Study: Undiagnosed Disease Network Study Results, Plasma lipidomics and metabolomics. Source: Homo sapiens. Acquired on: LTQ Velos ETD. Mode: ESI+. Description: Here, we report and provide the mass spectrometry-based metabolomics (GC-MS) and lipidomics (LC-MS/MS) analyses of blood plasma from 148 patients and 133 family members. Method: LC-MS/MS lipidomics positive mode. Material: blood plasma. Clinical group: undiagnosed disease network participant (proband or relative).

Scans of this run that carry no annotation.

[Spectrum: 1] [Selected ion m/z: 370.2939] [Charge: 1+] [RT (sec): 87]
81.0837;101
95.1095;29
123.0322;999
149.1555;21
154.1244;453
190.2112;21
199.0189;263
203.1658;33
217.2318;84
339.2569;125
353.3103;26

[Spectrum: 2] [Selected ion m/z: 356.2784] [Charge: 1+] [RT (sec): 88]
79.0551;24
95.0763;57
98.0351;31
123.0190;894
131.0356;21
140.0396;999
154.1830;165
184.9449;82
199.1118;62
203.2284;50
217.2542;68
270.9163;79
295.9729;34
299.0822;31
312.8498;23
325.2861;43
338.1000;111
339.1519;60

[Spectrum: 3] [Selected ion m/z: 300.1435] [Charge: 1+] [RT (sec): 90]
84.0675;389
105.9876;245
116.0748;105
128.0880;461
168.0200;169
200.2168;844
219.2425;305
241.2320;290
243.0687;525
244.9355;951
255.3171;458
257.0660;999
263.0249;419
265.0265;165
282.0211;211
283.1970;809

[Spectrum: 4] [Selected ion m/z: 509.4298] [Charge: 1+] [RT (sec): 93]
123.0371;27
154.0414;292
356.2258;999
478.3136;236

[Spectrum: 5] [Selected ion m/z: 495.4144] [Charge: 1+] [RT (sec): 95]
139.9973;999
141.1885;35
154.1793;137
287.1610;32
342.2809;657
343.2696;39
356.2574;877
357.3022;86
379.0522;51
410.8147;53
412.8452;55
413.7558;32
435.0064;83
436.9585;72
439.2443;72
459.7912;34
464.3358;322
477.1321;95

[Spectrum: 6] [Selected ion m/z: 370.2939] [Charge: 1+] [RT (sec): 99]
79.1108;37
81.0562;101
95.0155;40
98.0632;136
120.9450;22
123.0065;999
154.1500;375
199.1258;271
217.1977;97
285.0969;22
339.3595;92
352.1179;24

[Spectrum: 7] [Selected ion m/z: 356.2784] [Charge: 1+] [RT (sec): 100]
81.0981;266
84.0922;49
98.0936;98
123.0546;999
140.0520;876
154.1313;310
172.8490;33
185.0884;27
199.1928;82
203.2001;27
217.2160;32
256.2956;30
275.1979;28
297.1305;34
298.9711;37
314.1846;33
325.3604;49
338.6540;105

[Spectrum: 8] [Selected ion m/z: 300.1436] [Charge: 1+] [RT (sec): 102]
106.1129;93
113.0719;82
144.1279;115
156.9891;39
171.9168;36
200.2121;227
241.0066;146
258.2748;54
259.0417;222
282.0014;57
283.1694;999

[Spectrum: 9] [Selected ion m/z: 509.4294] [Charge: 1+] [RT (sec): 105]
123.0067;31
154.0226;289
356.2273;999
478.3293;315

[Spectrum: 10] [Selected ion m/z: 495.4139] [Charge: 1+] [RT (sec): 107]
140.1005;689
154.1632;83
319.2394;37
342.2181;522
343.4026;46
356.2186;999
357.2621;39
378.9731;21
410.3961;65
412.9253;61
435.0850;54
436.8638;77
439.2756;45
453.2220;33
464.3494;307
465.4087;48
477.1592;62
478.4665;34

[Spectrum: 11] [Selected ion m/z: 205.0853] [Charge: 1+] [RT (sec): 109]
104.1334;77
105.1141;326
109.0530;45
135.0874;44
148.9585;999
163.1478;97
164.8791;45
188.0940;123
193.8585;49

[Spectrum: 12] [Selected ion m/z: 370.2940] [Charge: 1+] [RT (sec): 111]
79.1114;21
95.0550;36
98.0866;118
123.0451;999
154.0365;319
199.0302;249
215.2088;20
217.0307;83
243.1828;34
339.2677;78

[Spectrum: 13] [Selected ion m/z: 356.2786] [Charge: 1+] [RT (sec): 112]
79.1068;23
81.0999;71
95.0955;49
123.0511;999
140.1088;599
140.8214;22
154.0741;144
185.1354;79
198.8651;100
275.1714;21
298.2069;31
298.8449;21
325.3092;62
332.0813;26
338.0205;21
339.3718;33

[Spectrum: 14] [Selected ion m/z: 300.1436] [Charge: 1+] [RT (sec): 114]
100.0569;404
105.0446;146
123.1011;140
128.9239;338
142.8528;113
167.9554;223
184.0990;130
199.0635;151
200.0894;317
229.1487;174
240.2864;196
241.0348;555
242.0645;445
242.9227;194
257.9050;157
263.8768;239
282.1832;656
283.2143;999

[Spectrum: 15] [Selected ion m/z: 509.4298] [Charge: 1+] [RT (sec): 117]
123.0741;31
154.0336;307
356.2425;999
357.2338;31
478.3341;258

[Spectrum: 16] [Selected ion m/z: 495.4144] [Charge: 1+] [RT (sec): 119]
140.0580;821
154.0788;234
342.2395;686
343.2854;32
356.3731;999
357.3002;38
389.1247;39
409.9487;38
410.8316;49
412.9486;118
434.1197;30
435.0814;64
435.9291;37
439.3738;64
464.3940;292
465.4487;36
476.9825;107
478.4660;51

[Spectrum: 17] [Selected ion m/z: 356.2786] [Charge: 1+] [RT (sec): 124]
98.1289;70
123.1300;999
128.9634;37
140.1195;874
152.9508;41
154.1618;322
185.0172;75
199.0971;210
268.1569;58
271.0452;87
275.0385;44
298.1814;41
299.2810;37
311.3288;40
321.1709;41
325.3821;52
338.2107;55
339.2275;163

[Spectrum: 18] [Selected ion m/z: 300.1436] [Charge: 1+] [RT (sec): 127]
93.1211;85
106.0246;230
140.0570;183
199.0822;194
200.2027;75
230.1915;55
240.1708;52
241.0700;384
254.2822;216
255.9084;102
257.1538;74
264.8170;118
268.1394;394
282.1747;188
283.1554;999

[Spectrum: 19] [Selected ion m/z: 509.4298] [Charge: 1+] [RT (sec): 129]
123.0385;32
154.0183;336
356.2172;999
357.2501;24
478.3217;313
491.4180;41
500.7270;31

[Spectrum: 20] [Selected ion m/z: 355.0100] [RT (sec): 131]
102.9037;32
239.1604;41
247.1035;114
248.0777;95
250.8171;78
255.2941;157
265.1170;59
280.2609;36
281.3408;77
284.9235;32
292.9744;382
294.9257;430
295.7562;33
299.2231;69
309.0290;999
311.0921;408
336.2474;94
337.1519;592

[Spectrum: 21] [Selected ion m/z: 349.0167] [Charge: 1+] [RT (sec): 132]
171.0421;50
187.0009;58
189.0166;26
189.9641;43
199.0484;96
201.0167;34
215.0321;491
217.0476;23
219.0272;26
233.0063;47
233.0426;196
243.0400;36
245.0060;37
246.0142;42
259.0218;201
261.0374;538
305.0269;960
349.0168;999

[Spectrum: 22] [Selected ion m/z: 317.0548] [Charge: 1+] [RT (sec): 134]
162.2095;21
247.0985;23
257.0251;31
269.9847;45
271.0707;999
272.3291;36
273.2205;36
281.1911;29
288.9566;435
299.0600;774
300.2321;21

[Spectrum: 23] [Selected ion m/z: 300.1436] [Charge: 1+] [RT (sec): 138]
106.1218;22
116.0708;26
199.0598;38
212.1186;49
228.2324;25
232.0867;27
242.0422;29
251.0660;38
255.9957;244
268.2462;64
272.2732;38
283.2645;999
285.1510;26

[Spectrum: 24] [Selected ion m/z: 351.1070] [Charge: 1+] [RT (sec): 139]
114.0344;110
116.1045;105
144.0283;101
161.9349;89
172.0131;226
174.9819;179
193.0141;189
210.0476;482
211.1981;324
218.1813;576
219.2709;691
220.2802;120
271.1659;118
273.2343;91
293.0854;999
307.1634;864
332.3118;404
333.3236;585

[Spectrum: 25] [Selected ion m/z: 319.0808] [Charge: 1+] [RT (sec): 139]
99.8898;179
110.0648;314
132.8436;136
188.0696;300
205.8373;134
231.0628;138
255.0990;126
256.0976;861
272.0542;688
273.0582;265
284.0923;237
290.0637;999
291.0642;471
300.0481;400
302.1010;931
308.1659;142

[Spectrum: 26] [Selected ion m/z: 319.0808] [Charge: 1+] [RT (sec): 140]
117.1561;32
131.9743;56
134.0190;38
156.0178;46
169.0893;41
191.0845;45
192.9491;25
223.0506;47
226.9396;40
245.0460;32
272.1284;74
275.1281;38
277.2833;25
291.2981;69
299.1200;85
300.0927;45
301.2168;344
302.1737;999

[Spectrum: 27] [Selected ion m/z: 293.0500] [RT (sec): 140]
159.9903;186
196.9931;420
215.0103;999
242.9597;157
260.9863;874
274.9847;531

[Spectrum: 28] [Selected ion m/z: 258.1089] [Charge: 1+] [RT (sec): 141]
104.1067;999
124.9996;58
184.0731;100
258.1125;589

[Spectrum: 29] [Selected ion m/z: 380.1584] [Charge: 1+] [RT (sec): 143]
97.0040;133
119.0701;87
141.9829;64
167.0461;133
181.1547;50
185.9491;45
194.2498;49
197.0571;648
215.0678;999
221.9358;53
230.1312;48
240.2556;44
243.0176;221
264.2628;43
293.0513;129
300.1700;45

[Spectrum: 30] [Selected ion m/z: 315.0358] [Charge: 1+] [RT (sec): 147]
219.0539;89
255.2194;52
269.1482;39
282.9735;999
284.0367;21
287.0699;170
297.1312;265
298.1160;47

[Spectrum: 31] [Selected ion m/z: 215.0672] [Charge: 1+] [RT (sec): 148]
71.0554;85
83.0357;180
96.9626;112
100.9995;231
118.9774;999
137.0903;31
164.9402;106
183.0121;38
184.9889;29
197.0750;32

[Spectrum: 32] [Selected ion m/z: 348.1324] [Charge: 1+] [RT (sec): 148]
105.1221;125
162.1094;127
183.0412;806
191.0889;425
192.0953;330
197.2078;111
205.0578;143
229.0022;724
233.9769;117
261.0282;999
313.3916;141
345.2355;133
348.1355;127

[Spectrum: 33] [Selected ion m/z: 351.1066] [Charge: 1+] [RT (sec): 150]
92.0422;190
126.9036;157
161.0861;200
168.8612;192
171.1192;999
172.1227;270
218.1522;202
248.1971;172
250.8733;204
307.0165;225

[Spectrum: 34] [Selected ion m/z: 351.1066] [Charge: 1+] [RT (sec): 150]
87.0280;155
143.0882;146
171.1120;447
192.0453;280
210.1328;999
211.0876;205
218.2570;652
225.1780;79
234.8405;54
238.1080;80
261.0966;68
262.9918;80
276.3091;58
282.2810;72
293.1184;419
319.0317;118
332.4056;319
333.2997;443

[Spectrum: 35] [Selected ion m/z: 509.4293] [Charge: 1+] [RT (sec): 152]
123.0836;35
154.0602;313
356.2804;999
477.2744;29
478.3833;318

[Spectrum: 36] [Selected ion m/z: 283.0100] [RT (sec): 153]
89.0479;614
132.9819;962
177.0148;999
195.1032;186
221.1216;105
239.1186;150
265.2339;139

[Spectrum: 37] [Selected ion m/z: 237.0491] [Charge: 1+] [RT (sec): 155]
87.1143;41
104.0785;509
105.0387;49
108.8947;26
118.9080;259
122.0330;68
131.0972;34
157.1013;34
158.9753;52
163.0893;42
172.1555;40
201.0747;48
205.0092;999
209.1626;49
218.1135;86
219.0313;195
220.0306;29
237.0503;31

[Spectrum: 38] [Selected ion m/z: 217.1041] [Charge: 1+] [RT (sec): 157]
81.0027;215
83.1186;258
105.1333;67
119.0307;160
121.0622;267
129.0202;111
132.1088;118
149.1742;61
155.1706;288
157.0855;447
158.2032;129
159.9239;45
181.1976;245
185.1546;125
185.7753;132
189.1290;457
199.1039;999
200.2065;135

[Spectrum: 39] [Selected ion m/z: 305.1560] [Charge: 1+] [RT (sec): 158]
122.9995;84
129.0120;104
143.0292;77
154.9625;144
173.0894;247
222.8712;128
227.0529;941
230.1072;73
241.0956;76
245.0904;164
248.9785;54
259.2145;147
261.1221;66
263.0936;87
272.9568;999
275.2067;155
287.1243;391
290.9102;90

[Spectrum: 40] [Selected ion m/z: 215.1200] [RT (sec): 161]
83.0312;220
97.0157;71
101.0741;185
119.0077;999
137.0168;21
165.0906;62
183.0098;30

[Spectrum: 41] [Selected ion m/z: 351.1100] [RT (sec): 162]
104.9919;509
128.9531;77
171.1196;112
172.1222;28
186.9949;999
211.1319;23
268.9980;87

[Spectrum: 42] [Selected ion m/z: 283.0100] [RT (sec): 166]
89.0075;659
133.0460;999
150.0739;22
150.9702;25
177.0826;889
178.0527;22
195.1843;144
198.0551;20
201.0310;55
221.0710;166
239.1166;192
241.1673;23
250.1475;38
251.0551;52
255.0591;61
265.2209;334
266.0442;226

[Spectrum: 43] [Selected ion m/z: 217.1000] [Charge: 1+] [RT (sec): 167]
85.0012;132
101.0829;66
118.9283;119
129.0556;27
132.8962;89
135.0560;23
138.8588;66
155.0450;184
158.0238;114
170.9283;32
173.1680;92
181.0640;103
199.0581;999

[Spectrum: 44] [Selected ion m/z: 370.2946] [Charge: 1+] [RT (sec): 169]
81.0337;106
95.0765;36
123.0215;999
135.0919;27
154.0791;431
161.0904;33
163.1818;29
189.1289;42
199.0777;226
205.1372;33
215.2264;28
216.9210;84
259.2923;29
287.2180;25
288.2747;60
338.1462;42
339.2960;84
353.3448;41

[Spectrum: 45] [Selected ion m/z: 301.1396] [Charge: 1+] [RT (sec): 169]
128.9532;482
237.0494;508
240.2343;366
241.1426;390
245.0773;660
255.1123;999

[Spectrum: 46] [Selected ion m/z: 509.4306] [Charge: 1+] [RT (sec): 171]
123.0596;36
154.0820;257
356.2545;999
357.2754;37
478.3593;273
491.4318;25

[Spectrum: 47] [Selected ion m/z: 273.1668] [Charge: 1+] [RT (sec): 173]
86.0987;38
88.0727;589
133.0532;238
167.1279;555
168.1328;999
174.9289;49
183.1744;211
184.0990;335
184.9462;51
189.0136;54
198.0659;259
199.1270;43
201.0922;48
213.0289;62
214.9078;85
230.2089;80
241.2814;80
255.2513;532

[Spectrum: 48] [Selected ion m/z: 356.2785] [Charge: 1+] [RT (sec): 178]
81.0966;117
85.0843;131
122.9856;999
134.9474;53
140.0632;844
144.9693;52
153.0614;138
154.0646;148
199.1121;159
274.9882;55
279.2271;92
297.1989;270
310.1786;53
320.3186;47
324.2588;81
325.1638;65
338.2703;180
339.1745;169

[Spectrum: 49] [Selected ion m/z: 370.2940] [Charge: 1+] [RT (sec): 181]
72.1023;23
95.0220;64
98.0274;79
123.0166;999
154.1425;427
161.0485;23
189.1586;31
199.1122;331
217.0815;95
233.2650;23
234.2668;22
244.1491;29
287.3054;27
339.0972;124

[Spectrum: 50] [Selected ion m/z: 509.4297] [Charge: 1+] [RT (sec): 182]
123.0849;42
154.0599;278
356.2641;999
478.4320;279
491.1459;33

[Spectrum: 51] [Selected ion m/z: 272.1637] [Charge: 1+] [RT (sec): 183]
88.0263;487
167.0502;999
183.0622;338

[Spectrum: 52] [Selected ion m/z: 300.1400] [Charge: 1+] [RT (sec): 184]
122.9974;66
168.0698;173
203.0403;22
212.1994;24
241.1852;79
242.1856;49
255.1893;46
258.1718;22
259.2305;38
268.2967;21
282.2935;103
283.0943;999

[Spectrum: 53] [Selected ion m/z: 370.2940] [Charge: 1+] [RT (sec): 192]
81.0514;93
95.0166;43
98.0488;91
123.0370;999
147.1663;24
154.1316;390
199.1010;209
217.2139;99
250.2461;22
339.3873;84

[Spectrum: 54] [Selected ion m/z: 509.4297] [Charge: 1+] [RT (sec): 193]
123.0641;25
154.0515;262
356.2320;999
478.3135;269
491.2818;53

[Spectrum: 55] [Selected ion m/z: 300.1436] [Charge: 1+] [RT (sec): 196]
99.0751;112
126.0808;47
130.1089;79
154.0359;31
155.0859;91
163.0866;21
194.2437;38
197.1639;20
214.9371;41
241.1665;207
242.1099;38
245.1848;35
272.0371;69
282.1887;116
283.0532;999

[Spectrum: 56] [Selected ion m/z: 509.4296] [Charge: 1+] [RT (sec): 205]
122.9168;23
154.0550;274
356.1993;999
357.2768;31
449.0201;21
451.2686;27
478.2977;241
491.3010;48

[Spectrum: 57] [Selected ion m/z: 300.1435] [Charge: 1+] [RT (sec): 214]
112.1015;148
124.1399;200
141.0206;81
157.1157;57
168.0802;178
184.1756;140
187.2400;67
200.1428;214
214.2360;171
217.2206;59
240.1515;154
242.1118;405
244.9247;88
268.1773;78
269.1840;96
271.1200;56
283.3415;999
284.1053;129

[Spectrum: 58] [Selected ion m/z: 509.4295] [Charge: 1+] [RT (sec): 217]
154.0678;286
356.1989;999
449.2601;27
478.3197;286
479.4372;20
491.2499;62

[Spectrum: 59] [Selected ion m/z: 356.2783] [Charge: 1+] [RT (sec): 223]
84.1001;111
95.0735;88
98.1310;88
123.0269;999
124.0888;97
140.1085;591
154.0868;341
181.0868;61
199.1815;61
250.1419;51
271.0839;75
275.1265;79
299.2784;51
321.2113;34
325.3611;135
337.2026;40
338.3712;109
339.2959;125

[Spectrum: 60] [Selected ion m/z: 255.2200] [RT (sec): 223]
98.0960;9
123.1166;87
124.1193;6
255.2187;999

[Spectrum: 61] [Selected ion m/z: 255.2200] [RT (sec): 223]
81.0605;214
95.0611;49
98.0786;100
103.0855;22
123.0706;999
124.0423;103
156.1540;61
180.8080;30
195.2101;28
209.1819;46
239.0444;106

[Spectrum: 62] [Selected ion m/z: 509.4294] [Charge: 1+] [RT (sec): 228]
154.0228;276
356.2218;999
357.2445;45
478.3308;255
479.3586;22
491.2210;50

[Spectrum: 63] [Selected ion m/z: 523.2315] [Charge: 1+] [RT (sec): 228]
105.0078;389
128.9518;634
150.8249;294
153.0440;347
168.1382;516
172.8741;347
235.1365;399
266.2571;413
318.1641;378
356.2814;351
437.2606;913
438.2657;999
465.1780;479
504.5029;872

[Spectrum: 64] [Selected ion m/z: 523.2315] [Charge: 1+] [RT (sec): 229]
171.1766;28
195.0114;45
319.0666;52
342.2780;24
422.1929;27
438.1101;148
440.9654;90
445.2659;29
462.5134;64
463.1982;75
465.2035;999
479.0400;71
485.3347;31
487.4417;63
491.4468;40
503.7841;57
504.5290;229
505.2173;320

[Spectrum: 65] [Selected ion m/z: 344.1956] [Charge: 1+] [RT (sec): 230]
77.1081;53
123.0939;59
174.0388;53
233.2126;75
240.0419;66
241.2685;113
254.1377;107
258.9117;54
263.0419;208
284.1673;312
285.3276;616
286.1791;293
295.1355;60
300.0746;101
312.0984;90
325.3985;127
326.2932;471
327.1842;999

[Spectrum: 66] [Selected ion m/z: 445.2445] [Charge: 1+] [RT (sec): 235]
111.1376;117
118.9879;125
204.9387;394
220.7678;150
253.1947;442
271.2045;770
282.3409;132
325.2880;110
348.3728;152
360.9115;247
374.6590;136
385.3068;245
391.3068;162
399.3237;359
403.4765;177
409.3080;579
427.3196;999

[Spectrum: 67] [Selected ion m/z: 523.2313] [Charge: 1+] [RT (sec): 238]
264.2560;22
462.6692;41
463.4605;68
465.1542;999
479.1205;55
485.1292;29
504.4907;122
505.5555;82
506.4444;50

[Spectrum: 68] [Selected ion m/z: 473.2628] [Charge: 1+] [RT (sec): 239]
191.2371;48
241.2203;48
279.2378;88
319.3508;98
341.2134;55
349.3781;54
357.1843;81
361.3220;72
365.2994;78
377.3504;82
385.0892;55
409.2759;85
413.2190;150
415.1586;197
419.3083;114
427.3808;130
437.2507;619
455.2665;999

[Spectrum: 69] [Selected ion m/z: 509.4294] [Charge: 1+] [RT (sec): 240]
122.9909;35
154.0568;274
356.2245;999
357.2961;28
478.3771;353
491.3177;67

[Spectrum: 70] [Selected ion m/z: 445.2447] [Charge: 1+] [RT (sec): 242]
239.0309;177
271.2183;86
285.1902;84
325.3393;166
329.2621;81
347.1143;104
362.8357;201
369.2216;104
384.1884;126
387.1107;217
399.4752;178
401.7214;300
409.2351;328
426.2769;197
427.2760;999
427.9994;359
428.9842;120
435.6993;96

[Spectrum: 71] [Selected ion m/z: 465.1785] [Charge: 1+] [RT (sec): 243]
331.1101;49
377.0456;31
387.1310;672
409.0605;379
433.1130;999

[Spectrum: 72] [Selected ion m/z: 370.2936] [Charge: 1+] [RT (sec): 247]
79.0579;43
81.1113;105
95.1306;34
121.1364;21
123.0056;999
154.0547;388
189.1933;28
198.9555;245
217.1939;72
233.2921;21
243.2386;45
244.2386;30
288.3224;20
311.2464;20
339.2935;123
362.0523;21

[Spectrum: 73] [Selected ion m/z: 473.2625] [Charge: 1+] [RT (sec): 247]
149.1952;188
151.9267;162
182.9810;221
194.0961;233
226.1667;204
226.9312;218
393.6804;208
409.1733;999
458.0571;199

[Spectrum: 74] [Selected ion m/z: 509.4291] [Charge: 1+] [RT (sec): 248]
123.0883;24
154.1293;286
356.2988;999
357.4393;29
465.0586;20
478.3965;331
491.4180;49
